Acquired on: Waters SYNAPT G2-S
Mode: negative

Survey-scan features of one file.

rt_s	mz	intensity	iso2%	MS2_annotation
404	227.128	8.1e3	-
404	495.183	6.0e3	-
404	462.284	4.9e3	-
404	507.221	4.7e3	-
404	397.147	4.2e3	-
404	401.216	2.4e3	-
408	435.221	9.5e4	-
408	481.205	6.0e4	-
408	497.237	4.3e4	-
408	413.216	1.6e4	-
408	367.138	1.5e4	-
408	457.204	1.3e4	-
408	271.154	6.1e3	-
408	441.175	5.2e3	-
408	519.314	3.7e3	-
408	269.138	3.1e3	-
408	511.285	2.9e3	-
408	391.232	2.7e3	-
408	515.284	2.5e3	-
408	280.621	2.4e3	-
413	331.176	3.3e6	-	C16H27O7-
413	613.357	1.5e5	-
413	429.212	4.6e4	-
413	565.300	2.9e4	-
413	509.273	1.7e4	-
413	507.258	9.4e3	-
413	313.165	7.2e3	-
413	451.193	6.7e3	-
413	583.273	6.3e3	-
413	477.232	3.7e3	-
413	497.200	3.6e3	-
413	440.173	2.8e3	-
413	297.181	2.5e3	-
416	567.315	1.3e5	6
416	429.175	8.9e4	-
416	405.212	3.0e4	-
416	511.217	2.8e4	-
416	380.116	2.7e4	-
416	467.264	2.6e4	-
416	469.225	2.1e4	-
416	589.297	1.8e4	-
416	495.222	1.6e4	-
416	624.337	1.1e4	-
416	641.352	9.0e3	-
416	451.157	7.3e3	-
416	253.144	5.8e3	-
416	431.227	5.4e3	-
416	213.149	3.5e3	-
416	473.200	3.5e3	-
416	445.206	2.5e3	-
416	531.218	2.4e3	-
421	367.158	3.7e4	-
421	511.290	1.6e4	-
421	446.289	1.1e4	-
421	287.611	1.0e4	-
421	496.271	9.6e3	-
421	251.128	8.1e3	-
421	298.144	7.7e3	-
421	464.300	7.6e3	-
421	288.616	4.1e3	-
421	495.258	3.4e3	-
421	211.133	2.3e3	-
421	539.284	2.3e3	-
421	514.276	2.3e3	-
425	528.262	2.2e5	-	C26H42NO8S-
425	417.212	1.2e5	-
425	391.196	7.7e4	-
425	345.155	6.6e4	-
425	627.372	3.9e4	-
425	461.237	3.1e4	80
425	193.035	2.3e4	-
425	413.141	1.4e4	-
425	459.222	9.7e3	-
425	169.123	9.5e3	-
425	551.247	8.7e3	-
425	419.225	8.1e3	-
425	509.236	4.9e3	-
425	483.220	3.5e3	-
425	625.357	3.1e3	-
425	238.077	2.8e3	-
430	465.248	2.0e5	-
430	378.101	5.2e4	-	C18H20NO6S-
430	413.217	2.7e4	24
430	533.236	2.2e4	-
430	369.154	1.7e4	-
430	487.253	1.5e4	-
430	343.175	4.8e3	-
430	539.247	4.1e3	-
430	457.169	2.3e3	-
433	369.173	2.3e5	6
433	509.274	3.5e4	-
433	455.227	2.5e4	-
433	448.305	2.1e4	-	C26H42NO5-
433	439.195	1.6e4	-
433	607.346	1.5e4	-
433	463.253	8.2e3	-
433	477.209	4.8e3	-
433	304.158	4.1e3	-
433	516.292	2.9e3	-
437	471.240	9.5e4	8
